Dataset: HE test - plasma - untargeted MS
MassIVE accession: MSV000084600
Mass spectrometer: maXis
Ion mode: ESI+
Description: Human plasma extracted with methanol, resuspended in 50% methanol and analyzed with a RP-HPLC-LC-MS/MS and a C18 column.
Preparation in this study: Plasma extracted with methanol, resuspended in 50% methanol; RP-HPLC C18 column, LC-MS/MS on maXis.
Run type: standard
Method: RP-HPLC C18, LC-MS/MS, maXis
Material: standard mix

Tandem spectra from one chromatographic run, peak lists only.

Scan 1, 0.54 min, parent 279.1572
182.0601 23
210.0544 33
210.0909 32
238.0860 100

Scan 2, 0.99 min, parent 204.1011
118.0642 5
148.0765 13
163.0335 11
174.0898 7
176.1062 100
177.1088 9
204.1016 21

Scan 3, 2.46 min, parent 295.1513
153.0560 16
159.1173 14
179.0657 15
180.0821 13
208.9866 15
236.0700 100
237.0742 14
237.1088 23
240.0635 19
241.0729 15
268.0603 53
268.1027 16
269.0656 34
295.1497 34

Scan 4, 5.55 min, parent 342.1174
123.0802 9
139.0061 8
157.0172 9
209.0795 9
212.1072 9
240.0709 9
268.0976 100
269.0990 20
280.0659 12
298.0747 10
316.0875 14
328.1027 8
333.1131 14
342.1166 11

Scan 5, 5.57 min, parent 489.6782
268.0968 59
269.1006 9
305.0809 9
314.0863 35
316.0884 7
319.0973 15
328.1020 51
333.1127 44
334.1034 7
336.1201 7
342.1177 100
343.1209 15
388.1085 11
489.6773 7

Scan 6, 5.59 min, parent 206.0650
119.0857 8
129.0378 7
139.0063 19
149.0956 7
184.1123 100
185.1150 9
196.1163 12

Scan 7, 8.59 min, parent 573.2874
123.0422 100
137.0574 52
139.0744 30
181.0830 78
193.0846 33
195.0983 46
197.0790 60
211.0939 33
237.1086 66
253.1073 31
255.1199 44
267.1206 31
295.1496 41
329.1574 76

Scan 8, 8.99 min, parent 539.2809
123.0421 100
137.0564 39
163.0743 32
181.0840 68
193.0833 35
195.0974 40
209.0803 54
223.0922 49
237.1095 94
267.1220 33
282.2788 44
293.1372 48
295.1526 52
539.2806 46

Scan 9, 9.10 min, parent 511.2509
123.0420 100
123.0805 43
137.0580 35
181.0849 48
193.0836 38
195.0980 29
209.0783 57
223.0953 37
235.1309 30
251.1221 27
256.2628 27
265.1039 27
267.1202 52
509.2691 28

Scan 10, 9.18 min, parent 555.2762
123.0412 100
123.0796 40
137.0579 36
181.0822 71
193.0844 53
195.1001 38
197.0781 47
209.0790 41
237.1100 64
255.1207 34
295.1152 32
295.1512 59
311.1488 34
552.6354 47

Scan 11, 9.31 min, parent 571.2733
123.0413 100
123.0805 42
137.0565 76
179.0677 35
181.0836 63
193.0844 45
195.0997 51
197.0783 58
209.0774 66
237.1087 56
253.1057 40
255.1217 66
267.1201 37
329.1562 70

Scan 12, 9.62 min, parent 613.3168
123.0419 100
137.0570 62
181.0828 74
193.0837 47
195.0994 53
197.0778 59
209.0785 74
237.1099 91
255.1222 68
295.1518 45
311.1443 51
313.1627 50
329.1579 87
341.1588 69

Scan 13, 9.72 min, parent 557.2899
123.0414 100
123.0799 35
137.0575 52
177.0885 33
179.0677 39
181.0836 89
195.0996 61
197.0773 50
223.0935 35
237.1097 65
255.1194 37
295.1148 45
295.1509 45
311.1473 43

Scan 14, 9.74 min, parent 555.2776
123.0424 100
123.0799 39
137.0574 44
181.0830 58
193.0834 32
195.0992 37
197.0779 40
209.0782 38
223.0948 37
237.1103 65
267.1191 32
295.1508 41
311.1484 44
552.6326 56

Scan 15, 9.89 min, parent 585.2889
123.0418 91
123.0799 49
137.0576 58
181.0834 84
195.0985 53
197.0772 62
209.0786 70
223.0951 41
237.1095 64
255.1210 55
267.1199 37
313.1621 50
329.1579 100
341.1566 41

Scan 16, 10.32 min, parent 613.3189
123.0423 99
123.0790 93
137.0579 66
181.0826 65
195.0983 67
197.0767 58
209.0793 51
237.1104 78
251.1263 43
255.1210 56
295.1516 58
311.1483 57
325.1641 48
329.1559 100

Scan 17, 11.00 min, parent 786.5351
123.0421 10
124.0870 100
125.0906 10
137.0573 12
181.0836 9
223.0949 10
237.1082 9
495.2661 28
551.3286 39
552.3312 14
607.3934 35
608.3970 15
663.4549 36
664.4540 13

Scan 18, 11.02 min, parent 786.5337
123.0419 7
124.0869 100
125.0902 8
137.0578 5
255.1195 8
369.1892 5
495.2672 26
496.2712 11
551.3290 40
552.3325 16
607.3909 48
608.3922 18
663.4525 32
664.4576 19

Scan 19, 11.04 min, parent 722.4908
123.0413 6
439.2044 18
495.2660 89
496.2701 31
551.3289 100
552.3314 33
553.3362 8
607.3913 84
608.3960 36
609.3998 9
663.4533 66
664.4570 29
665.4567 7
685.4367 30

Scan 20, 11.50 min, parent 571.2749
123.0415 100
137.0574 76
181.0840 95
193.0826 45
195.0986 49
197.0784 39
209.0777 75
223.0948 38
237.1104 54
255.1220 50
267.1215 39
295.1520 56
313.1635 39
329.1581 96

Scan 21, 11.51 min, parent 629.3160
123.0409 53
137.0575 38
181.0842 34
195.0993 44
197.0792 37
209.0790 35
237.1105 37
255.1211 36
311.1481 34
313.1620 33
323.1480 33
325.1612 30
329.1567 100
341.1550 26

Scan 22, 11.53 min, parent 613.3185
123.0415 100
177.0899 29
181.0837 58
195.0992 38
197.0781 48
209.0784 36
237.1095 49
255.1202 46
295.1512 59
311.1468 49
313.1617 39
325.1606 33
329.1580 95
341.1561 40

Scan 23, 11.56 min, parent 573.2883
123.0417 90
137.0573 28
181.0837 68
183.0625 26
195.0988 42
197.0792 41
209.0789 27
237.1090 43
255.1206 57
295.1535 28
311.1454 30
313.1621 26
325.1638 26
329.1562 100

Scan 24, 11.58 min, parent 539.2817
123.0420 65
137.0577 27
177.0885 31
179.0674 23
181.0836 45
197.0786 32
209.0787 32
223.0935 33
237.1093 45
251.1266 26
267.1212 25
282.2794 100
295.1517 44
539.2806 28

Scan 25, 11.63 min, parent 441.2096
123.0413 100
137.0567 30
179.0673 35
181.0828 49
195.0994 32
197.0783 52
209.0783 48
223.0941 49
235.1316 27
237.1092 66
251.1248 28
255.1207 48
283.1130 25
295.1533 34

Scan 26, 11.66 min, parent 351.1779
123.0432 36
179.0683 44
181.0847 40
193.0842 37
209.0780 36
233.1150 25
235.0954 70
237.1117 40
291.1201 33
291.1592 27
293.1353 100
349.1628 34
349.1950 59
351.1823 54

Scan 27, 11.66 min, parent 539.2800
123.0428 100
137.0582 43
177.0882 44
179.0669 42
181.0830 81
195.0996 45
209.0784 49
235.1300 43
237.1089 56
282.2789 83
293.1362 41
295.1167 38
295.1527 61
539.2747 46

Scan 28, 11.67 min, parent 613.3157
123.0413 100
137.0571 61
181.0829 68
195.0994 55
197.0768 55
209.0786 59
221.1151 33
223.0939 33
237.1086 44
253.1065 39
295.1504 60
311.1455 55
313.1620 38
329.1564 85

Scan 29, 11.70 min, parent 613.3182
123.0415 76
137.0572 45
181.0841 79
195.0984 54
197.0773 44
223.0938 49
237.1091 80
255.1200 53
295.1506 49
309.1324 49
311.1465 70
325.1624 40
329.1575 100
341.1568 44

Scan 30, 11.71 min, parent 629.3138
123.0425 71
137.0576 41
181.0838 67
183.0618 34
195.0993 44
209.0794 37
237.1114 50
255.1203 51
311.1471 40
313.1617 42
323.1481 40
325.1632 36
329.1568 100
341.1584 45

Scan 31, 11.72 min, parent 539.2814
123.0417 100
137.0567 34
181.0836 54
195.0991 37
209.0794 47
223.0940 55
235.1308 36
237.1088 46
251.1240 35
282.2817 43
293.1368 33
295.1526 54
537.2707 34
539.2823 34

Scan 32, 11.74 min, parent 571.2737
123.0412 100
137.0565 54
181.0834 68
183.0638 34
193.0850 33
195.1001 42
197.0788 47
209.0789 52
237.1088 43
255.1203 58
267.1202 37
311.1452 34
313.1618 38
329.1575 90

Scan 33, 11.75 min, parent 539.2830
123.0416 100
137.0583 38
181.0830 64
193.0817 42
195.1001 40
209.0796 45
223.0929 43
235.1319 48
237.1095 70
251.1260 47
282.2781 48
293.1371 40
295.1515 63
539.2788 37

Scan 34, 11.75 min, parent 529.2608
123.0414 100
137.0571 39
181.0828 66
193.0846 29
195.0986 45
197.0781 58
209.0797 62
211.0944 32
223.0945 32
237.1117 40
255.1227 29
267.1204 44
295.1548 30
529.2626 31

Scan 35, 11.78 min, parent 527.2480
123.0416 100
137.0563 49
181.0844 65
195.1004 46
197.0793 43
209.0792 89
211.0945 35
223.0956 53
237.1109 49
251.1239 30
253.1036 38
255.1212 41
267.1201 52
283.1137 39

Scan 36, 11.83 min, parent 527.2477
123.0417 100
137.0568 42
179.0678 31
181.0835 65
193.0825 46
195.0996 52
197.0786 48
209.0794 73
211.0948 32
223.0945 33
255.1221 34
267.1211 34
281.1371 30
525.2755 36

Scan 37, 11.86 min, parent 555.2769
123.0413 100
137.0577 54
181.0827 90
193.0821 42
195.1004 47
197.0788 44
209.0795 54
237.1102 91
255.1217 41
267.1215 40
295.1514 74
311.1475 38
552.6375 61
553.2919 41

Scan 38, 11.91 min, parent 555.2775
123.0417 100
137.0586 47
179.0685 40
181.0844 67
183.0630 40
195.0991 60
197.0792 44
223.0936 49
237.1104 60
251.1260 54
255.1208 53
267.1222 51
295.1524 49
552.6404 45

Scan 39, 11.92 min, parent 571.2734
123.0422 100
137.0576 57
181.0844 58
195.0995 42
197.0783 58
209.0795 53
237.1101 63
253.1051 35
255.1206 54
267.1200 37
295.1519 43
311.1476 43
313.1624 41
329.1591 65

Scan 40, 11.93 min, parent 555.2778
123.0415 100
137.0567 31
181.0838 66
193.0846 29
195.1006 32
197.0791 38
209.0788 56
223.0947 41
237.1090 46
251.1245 31
255.1210 41
295.1519 30
552.6357 44
555.2760 32

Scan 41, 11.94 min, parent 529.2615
123.0416 100
137.0576 46
179.0688 29
181.0842 58
183.0628 33
195.0996 45
197.0787 68
209.0783 78
211.0966 34
223.0957 35
237.1108 42
255.1219 66
267.1205 61
283.1175 33

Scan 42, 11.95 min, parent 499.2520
123.0418 100
137.0580 38
179.0678 28
181.0841 53
193.0835 32
195.1004 40
197.0783 29
209.0793 32
223.0947 30
235.1311 27
237.1097 51
255.1195 43
295.1508 23
369.1910 25

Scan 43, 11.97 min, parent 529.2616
123.0417 100
137.0580 54
181.0841 83
193.0839 34
195.0989 44
197.0773 58
209.0793 77
211.0966 36
237.1128 40
253.1052 38
255.1205 53
267.1215 75
271.1161 38
283.1147 33

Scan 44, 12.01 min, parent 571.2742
123.0413 83
137.0579 57
181.0835 63
195.0994 48
197.0804 85
209.0785 70
223.0957 39
237.1116 69
255.1195 62
267.1225 45
311.1483 42
325.1646 36
329.1577 100
569.2953 34

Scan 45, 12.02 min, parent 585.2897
123.0417 100
137.0582 49
181.0833 65
195.0996 52
197.0779 77
209.0788 72
211.0946 50
237.1105 50
255.1205 65
267.1226 59
295.1506 47
311.1468 46
325.1630 52
329.1592 99

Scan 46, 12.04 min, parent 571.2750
123.0422 100
137.0568 54
181.0833 73
193.0846 47
195.0987 64
197.0782 53
209.0790 77
211.0945 39
237.1106 54
255.1206 58
267.1217 44
295.1526 55
311.1463 38
329.1592 71
